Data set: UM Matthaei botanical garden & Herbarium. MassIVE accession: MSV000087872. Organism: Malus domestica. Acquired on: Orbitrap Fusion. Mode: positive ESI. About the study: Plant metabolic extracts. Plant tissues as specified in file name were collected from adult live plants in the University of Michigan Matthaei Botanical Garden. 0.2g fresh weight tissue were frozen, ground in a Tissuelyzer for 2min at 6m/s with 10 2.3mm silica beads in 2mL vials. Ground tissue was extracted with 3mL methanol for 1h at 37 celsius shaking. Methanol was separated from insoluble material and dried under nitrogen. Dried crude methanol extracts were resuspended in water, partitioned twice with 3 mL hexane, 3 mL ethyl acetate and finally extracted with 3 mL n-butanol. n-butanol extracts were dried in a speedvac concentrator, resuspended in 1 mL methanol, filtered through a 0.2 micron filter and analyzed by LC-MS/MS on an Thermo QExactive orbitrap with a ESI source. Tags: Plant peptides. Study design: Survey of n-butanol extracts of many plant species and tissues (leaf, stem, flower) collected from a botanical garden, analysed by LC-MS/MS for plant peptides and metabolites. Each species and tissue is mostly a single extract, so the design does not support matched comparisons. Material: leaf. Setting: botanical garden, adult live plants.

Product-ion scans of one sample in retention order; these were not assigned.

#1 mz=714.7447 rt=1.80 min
122.9247 93
190.9119 41
206.8857 29
242.9260 7
258.8992 67
274.8433 5
274.8732 100
290.8478 9
342.8610 8
394.8719 4
410.8476 8

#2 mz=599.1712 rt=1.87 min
66.9090 5
71.9753 5
82.9081 5
165.8515 6
221.0328 9
225.9417 6
239.0441 28
281.0544 31
297.0492 31
321.0496 48
326.9882 6
333.0490 48
335.2903 13
335.3288 18
335.3911 6
351.0618 20
380.9231 6
381.0694 42
399.0814 83
417.0918 100
424.2055 7
459.1023 6

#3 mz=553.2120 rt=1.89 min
82.9056 6
96.1019 4
122.8666 5
203.8423 5
335.3308 15
335.3662 4
335.3855 5
363.1413 8
375.7220 5
379.1376 8
387.1225 8
393.9777 5
409.0828 17
436.4713 6
443.7179 4
553.2120 100

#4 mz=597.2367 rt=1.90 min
77.9759 2
77.9874 2
180.1248 2
186.7862 2
189.0748 2
219.0835 4
295.0723 2
311.0637 3
335.3176 4
335.3539 3
393.1542 29
401.1400 12
409.3185 2
417.1330 4
423.1651 7
431.1543 6
435.1465 3
587.1907 2
597.2368 100

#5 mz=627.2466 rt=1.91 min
65.9225 3
92.0130 3
182.8564 3
219.0833 8
276.1214 3
295.0701 4
311.0646 4
347.0630 5
409.1493 5
413.0981 5
423.1655 45
431.1544 27
499.3084 4
627.2477 100

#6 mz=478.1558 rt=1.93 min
136.0617 57
181.0494 75
316.1041 89
478.1565 100

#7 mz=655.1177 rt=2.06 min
359.0442 10
377.0545 100
395.0649 34
419.0651 6
521.0960 52

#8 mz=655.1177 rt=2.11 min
335.1824 6
335.2180 6
359.0445 8
377.0540 100
395.0655 36
419.0624 5
521.0972 47
655.1231 5

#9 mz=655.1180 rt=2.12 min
82.9459 4
335.2531 6
335.2881 9
359.0421 7
377.0545 100
395.0650 37
493.0674 6
521.0971 53
627.6983 5

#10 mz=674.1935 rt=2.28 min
355.0446 6
385.0565 14
390.0570 6
397.0572 5
399.0710 4
403.0658 47
409.0532 4
417.0806 12
427.0671 8
445.0764 100
477.1024 57

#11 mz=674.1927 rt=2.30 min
255.2953 5
385.0571 18
390.0552 4
403.0657 53
417.0831 11
427.0672 10
445.0761 100
477.1031 74

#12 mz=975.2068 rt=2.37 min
345.0298 5
363.0386 39
381.0488 23
507.0811 100

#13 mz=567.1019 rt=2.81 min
335.2367 6
359.0419 14
377.0540 100
395.0652 41
521.0969 40

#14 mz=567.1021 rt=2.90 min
335.2350 7
359.0433 13
377.0541 100
395.0648 38
521.0961 44

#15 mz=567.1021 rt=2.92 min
335.1667 6
359.0457 7
377.0543 100
395.0650 33
521.0964 40

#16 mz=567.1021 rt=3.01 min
335.1861 5
335.2219 10
359.0430 9
377.0540 100
395.0646 33
445.0761 4
521.0961 45

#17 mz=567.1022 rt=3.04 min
335.2098 7
335.2480 6
359.0443 15
377.0540 100
395.0650 40
521.0958 40

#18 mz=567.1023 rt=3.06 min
335.1994 7
335.2391 10
359.0436 12
362.3374 4
377.0539 100
395.0633 32
521.0955 52

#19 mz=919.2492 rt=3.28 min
127.0391 9
341.1022 13
367.0803 23
391.0800 8
409.0909 29
433.0880 12
451.1019 100
469.1133 7
475.1021 43
517.1123 11
577.1371 5

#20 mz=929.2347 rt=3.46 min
421.0916 6
453.1183 9
531.0908 20
573.1024 100
605.1285 62

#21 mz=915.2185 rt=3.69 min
153.0181 6
405.0612 9
423.0706 21
439.1026 21
465.0828 11
573.1019 19
591.1126 100
601.1588 7

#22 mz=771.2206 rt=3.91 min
153.0183 12
205.0492 12
247.0600 9
261.0395 5
273.0392 5
391.0818 7
405.0562 5
409.0912 29
423.0691 9
433.0920 10
441.0792 11
451.1022 100
465.0807 6
475.1034 21
483.1327 12
517.1132 12

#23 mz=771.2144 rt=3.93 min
153.0182 49
165.0546 14
181.0503 6
205.0492 16
235.0597 10
247.0595 11
261.0396 24
273.0392 7
361.0719 6
381.0587 7
391.0812 8
405.0587 17
409.0912 29
423.0693 27
433.0896 11
441.0804 35
447.0689 6
451.1024 100
465.0811 24
475.1031 33
483.1273 13
517.1133 13

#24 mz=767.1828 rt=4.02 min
63.0603 4
153.0181 59
153.0547 8
179.0336 9
267.0656 15
335.2719 7
335.3045 8
351.0492 10
405.0609 29
419.0759 15
427.1009 12
435.1038 10
437.0869 100
453.1177 37
531.0965 5
533.3030 5
587.0828 11
587.9328 5
593.4345 5
605.1291 63
746.0646 8

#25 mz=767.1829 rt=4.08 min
82.9252 4
133.0787 4
153.0182 71
179.0342 6
267.0653 19
335.1816 6
335.2174 7
351.0494 15
379.0798 5
405.0609 35
407.0760 7
419.0752 13
427.1020 5
435.1074 10
437.0865 100
439.0630 6
442.4330 4
453.1177 29
465.0635 4
605.1290 68
670.4662 5
746.3168 7

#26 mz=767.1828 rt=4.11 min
128.0883 4
153.0182 48
165.9995 4
168.1672 4
179.0339 12
283.0251 5
335.2832 9
335.3165 6
351.0506 16
363.0515 6
375.0869 6
405.0614 36
437.0863 100
453.1187 24
573.1045 8
605.1289 85
639.6813 5
656.0871 5

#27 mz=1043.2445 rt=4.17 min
127.0392 5
153.0179 7
181.0494 14
497.0860 18
515.0961 13
539.0964 11
557.1074 100
569.1060 6
575.1184 11
611.1180 5
647.1195 5
683.1403 4
881.1856 7

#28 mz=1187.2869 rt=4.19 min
153.0182 37
181.0491 11
335.2783 9
497.0886 15
527.0997 13
531.0983 9
539.0955 9
543.0912 39
557.1071 54
569.1086 29
583.1227 10
585.1026 64
593.1051 13
611.1185 40
627.1118 20
695.1404 11
711.1356 14
737.1479 28
746.1099 10
753.1442 100
863.1800 29
879.1707 21

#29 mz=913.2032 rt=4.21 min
153.0182 16
375.0504 15
417.0602 43
419.0758 7
437.0862 24
445.0551 100
463.0667 23
511.0639 4
571.0870 18
589.0976 95
747.4636 5

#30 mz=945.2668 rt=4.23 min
127.0388 11
393.0970 6
421.0912 88
431.0787 4
435.1071 8
443.0976 4
453.1211 5
463.1022 100
495.1299 15
534.1161 17
547.1209 8
589.1339 11
621.1559 10
747.5435 4

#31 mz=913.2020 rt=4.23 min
153.0185 22
181.0495 8
253.0247 5
280.7050 4
335.2887 7
375.0482 16
417.0608 49
419.0753 13
423.1093 8
437.0839 26
441.0819 13
445.0558 91
445.1143 10
463.0681 25
527.7634 5
571.0876 9
585.1126 5
587.0802 10
589.0958 100
619.1062 12
746.2648 8

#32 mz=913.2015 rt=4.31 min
153.0182 16
375.0499 16
417.0599 40
419.0746 7
437.0867 23
441.0816 7
445.0551 100
463.0660 22
571.0825 4
589.0966 68

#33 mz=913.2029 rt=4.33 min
153.0182 15
375.0497 16
417.0602 40
419.0759 7
437.0865 25
445.0553 100
463.0658 24
571.0866 5
589.0972 73

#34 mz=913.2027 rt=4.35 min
153.0182 19
375.0504 15
417.0602 40
419.0769 7
423.1054 5
437.0873 22
441.0829 9
445.0551 100
463.0663 24
571.0880 5
589.0961 68

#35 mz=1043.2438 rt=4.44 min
127.0390 19
139.0391 19
153.0182 87
181.0496 50
497.0856 24
515.0948 24
527.0970 38
539.0967 17
551.0954 10
557.1083 100
569.1078 55
575.1205 13
587.1162 10
593.1099 8
611.1194 55
647.1226 12
695.1391 14
713.1513 11
737.1503 8
747.4441 9
755.1599 8
881.1936 43

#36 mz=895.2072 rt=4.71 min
127.0394 8
153.0182 100
179.0337 17
181.0495 11
195.0291 6
315.0495 9
379.0790 6
381.0954 6
391.0806 19
405.0957 7
407.1151 12
421.0908 7
423.1082 35
433.0938 19
449.1228 11
465.1176 30
475.1003 23
559.1227 11
601.1315 34
625.1379 6
643.1409 12
746.0898 5

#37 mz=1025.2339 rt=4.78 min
127.0390 21
139.0388 19
153.0182 100
181.0494 95
205.0499 11
497.0852 31
515.0966 21
527.0969 35
539.0972 31
541.1149 13
551.0980 16
557.1067 100
569.1075 76
583.1227 7
593.1070 11
611.1182 45
665.1332 7
677.1335 20
683.1390 6
695.1428 17
719.1344 14
863.1807 35

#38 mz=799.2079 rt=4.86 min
153.0182 100
245.0445 79
259.0597 10
287.0253 5
287.0548 59
301.0697 5
319.0808 49
469.1097 6
595.7529 5
747.5208 7
747.6439 8

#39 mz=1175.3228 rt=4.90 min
107.0495 21
127.0390 11
149.0598 4
235.0597 5
341.1029 8
367.0808 22
409.0912 45
433.0907 9
451.1019 100
475.1021 14
493.1114 6
515.1337 10
517.1116 7
539.1326 5
557.1450 34
575.1169 5
576.1200 8
577.1306 15
581.1438 16
599.1550 71
665.1622 5
725.1834 12

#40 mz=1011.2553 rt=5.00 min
107.0492 31
127.0390 18
139.0389 35
153.0182 100
181.0493 88
205.0500 30
377.0677 11
395.0740 39
407.0768 29
421.0915 14
437.0856 19
449.0850 36
525.1186 10
543.1302 43
555.1303 23
557.1108 11
575.1186 14
597.1360 29
663.1493 27
681.1589 13
705.1567 12
849.1987 45

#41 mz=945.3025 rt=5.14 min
107.0494 26
153.0543 7
195.0647 15
289.0695 24
301.1070 100
313.0703 7
313.1068 10
321.0966 18
325.1058 7
343.1175 24
347.1125 16
367.1183 17
379.1147 5
409.1279 6
427.1380 4
445.1500 19
463.1580 16
747.5119 4

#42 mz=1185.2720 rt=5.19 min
85.0291 6
181.0491 15
191.1749 4
340.8116 5
511.0648 33
529.0768 18
533.0729 7
571.0881 27
579.9403 6
697.1187 100
735.1318 7
751.1298 12
1042.9197 5

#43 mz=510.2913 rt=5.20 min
67.0739 4
82.9098 6
92.0850 5
121.1012 5
135.1167 9
185.1172 5
202.8788 5
224.8230 5
267.1601 6
277.2160 32
285.1687 20
295.2273 39
313.2366 14
323.1278 9
324.1312 14
331.2480 9
335.3463 7
335.3788 10
341.1395 32
342.1413 100
384.1531 7
494.3088 6

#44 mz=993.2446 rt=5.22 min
107.0495 20
153.0182 27
178.8811 6
289.2922 6
497.1269 9
515.0958 11
517.1115 22
539.1342 86
557.1061 26
665.1630 100
683.1404 10
705.1576 22
831.1970 9

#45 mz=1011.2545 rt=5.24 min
107.0494 61
127.0390 21
139.0389 11
153.0181 100
181.0494 80
335.0538 16
353.0653 13
365.0650 22
395.0757 85
407.0753 62
437.0852 29
449.0848 51
491.0965 23
521.1057 15
533.1072 17
543.1280 40
555.1296 23
557.1073 22
575.1135 11
597.1392 22
681.1584 21
849.1990 23

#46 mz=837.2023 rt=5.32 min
107.0496 35
133.0842 6
138.8194 6
153.0182 100
179.0340 13
325.0726 8
339.0855 9
341.0660 8
461.0853 6
493.1135 17
503.0993 39
513.2648 9
519.1286 14
521.1100 18
545.1124 35
563.1185 23
651.1465 9
653.1317 14
669.1571 10
671.1398 26
689.1482 26
747.4785 11

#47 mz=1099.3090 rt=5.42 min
127.0389 15
139.0390 13
153.0182 97
181.0494 97
205.0493 17
367.0807 22
497.0849 37
515.0952 31
527.0980 17
529.1125 15
539.0923 22
551.0977 15
557.1080 100
569.1075 50
611.1160 57
613.1655 25
631.1810 39
643.1820 19
677.1215 21
719.1363 13
751.2033 32
937.2526 99

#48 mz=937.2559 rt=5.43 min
127.0389 12
139.0388 11
153.0181 92
181.0495 100
205.0491 18
367.0837 25
497.0849 33
511.1046 11
515.0981 26
527.0955 13
539.0964 11
541.1163 12
551.0941 12
557.1074 72
569.1083 35
611.1164 35
613.1746 14
631.1807 16
665.1288 11
677.1251 12
747.3841 13
937.2673 17

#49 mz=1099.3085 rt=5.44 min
153.0181 83
181.0495 82
205.0486 15
367.0792 14
497.0858 38
515.0967 25
527.0984 14
539.0970 18
551.0955 18
553.1115 14
557.1076 83
569.1083 46
611.1189 52
613.1664 22
631.1777 23
643.1837 14
677.1302 17
685.1884 13
719.1429 13
751.2048 32
769.2167 14
937.2515 100

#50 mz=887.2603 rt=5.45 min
127.0391 27
149.0598 17
151.0393 4
153.0182 20
163.0389 6
193.0499 6
217.0497 7
227.0701 100
235.0596 9
269.0805 77
273.0757 8
311.0909 18
395.1112 20
419.1129 5
437.1228 46
461.1234 13
503.1379 4
545.1450 7
747.4057 4

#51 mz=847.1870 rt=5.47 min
107.0496 62
127.0390 7
153.0183 100
181.0495 80
182.7812 6
275.7145 7
318.7886 8
335.3456 13
335.3826 23
335.4175 10
348.1815 7
350.2975 7
393.0597 24
408.8511 7
501.0827 13
519.0946 51
531.0917 50
573.1024 30
699.1306 19
746.1307 8

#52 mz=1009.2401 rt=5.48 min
107.0494 40
127.0390 15
153.0182 82
181.0496 75
351.0497 11
393.0585 38
459.0704 8
477.0799 15
489.0819 8
501.0801 12
513.0827 15
519.0920 99
531.0909 69
555.0911 9
561.1044 9
573.1025 59
667.1489 13
679.1458 11
681.1212 33
699.1331 100
721.1514 13
847.1805 18

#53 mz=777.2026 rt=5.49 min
101.0233 5
107.0495 11
119.0340 7
127.0389 11
129.0186 6
147.0440 100
153.0181 7
175.0236 5
201.0542 12
213.0911 7
229.0485 6
237.0907 7
245.0283 7
247.0592 4
265.0861 5
275.0914 6
291.0357 5
327.0868 6
355.0831 6

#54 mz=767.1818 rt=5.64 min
153.0182 7
181.0494 47
338.0429 5
351.0495 75
365.0667 9
393.0602 16
405.0611 7
425.0861 91
437.0880 8
479.0983 5
582.2805 4
605.1283 100
747.4109 4

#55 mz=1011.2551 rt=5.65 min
107.0495 34
127.0388 11
149.0597 6
153.0181 7
181.0495 40
335.0531 17
353.0649 13
377.0630 11
395.0761 100
437.0870 40
449.0857 5
521.1068 16
543.1287 49
545.1097 6
651.1505 7
723.1722 5
849.1979 9

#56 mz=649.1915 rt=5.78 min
127.0386 4
153.0181 12
181.0495 100
335.0552 6
353.0658 5
365.0638 4
395.0764 42
407.0742 15
449.0874 6
469.1484 6
481.1487 11
631.1786 4
649.1897 11

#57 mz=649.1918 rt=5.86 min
56.9080 5
122.1198 7
153.0182 14
181.0496 100
197.0178 6
280.7495 7
349.8250 9
392.8417 8
395.0768 33
407.0753 30
429.9839 8
449.0863 11
481.1511 12
485.6531 9

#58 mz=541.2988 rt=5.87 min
217.0495 6
221.0444 15
231.0290 5
235.0597 7
245.0444 13
249.0756 100
263.0548 16
273.0394 7
277.0708 23
277.1069 20
291.0506 8
291.1224 22
295.0811 17
305.0652 9
319.1181 7
323.0762 8
351.1436 24
379.1388 7
379.2444 8
541.2980 16

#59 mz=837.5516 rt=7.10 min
239.2365 13
261.2208 13
262.2245 10
313.2737 100
314.2769 89
315.2800 16
335.2566 39
335.3458 11
335.3820 13
335.4148 8
336.2617 30
337.2738 46
338.2753 42
540.2900 12
563.2852 12
564.2869 15
574.4894 18
575.5019 20
576.5059 83
577.5074 12
611.4600 10
746.2553 13

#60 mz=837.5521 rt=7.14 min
239.2369 10
261.2217 8
262.2264 9
263.2336 7
313.2733 99
314.2773 100
315.2806 9
335.2576 26
335.3728 11
335.4067 10
336.2613 24
337.2733 37
338.2774 40
539.2845 8
540.2911 18
564.2843 10
574.4910 18
575.5005 18
576.5050 75
611.4655 10
670.4193 8
746.2864 17

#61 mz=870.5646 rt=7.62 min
459.2177 3
460.2245 2
492.2531 3
505.2211 1
516.2524 1
519.2386 12
520.2467 9
531.2388 12
532.2446 1
533.2544 5
548.2777 7
560.2416 2
591.2598 10
592.2677 23
593.2739 3
594.2817 1
838.5372 4
870.5641 100

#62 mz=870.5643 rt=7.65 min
459.2169 3
460.2250 2
492.2516 3
516.2524 1
519.2384 12
520.2465 9
531.2389 12
533.2543 5
548.2779 6
560.2417 2
591.2596 11
592.2673 24
593.2751 4
594.2791 1
838.5366 3
870.5637 100

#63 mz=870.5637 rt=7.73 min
459.2177 3
460.2253 3
492.2516 3
516.2521 1
519.2387 12
520.2464 9
531.2390 13
532.2463 1
533.2545 7
548.2781 6
560.2419 2
591.2600 11
592.2673 25
593.2749 6
594.2779 2
838.5399 3
870.5640 100
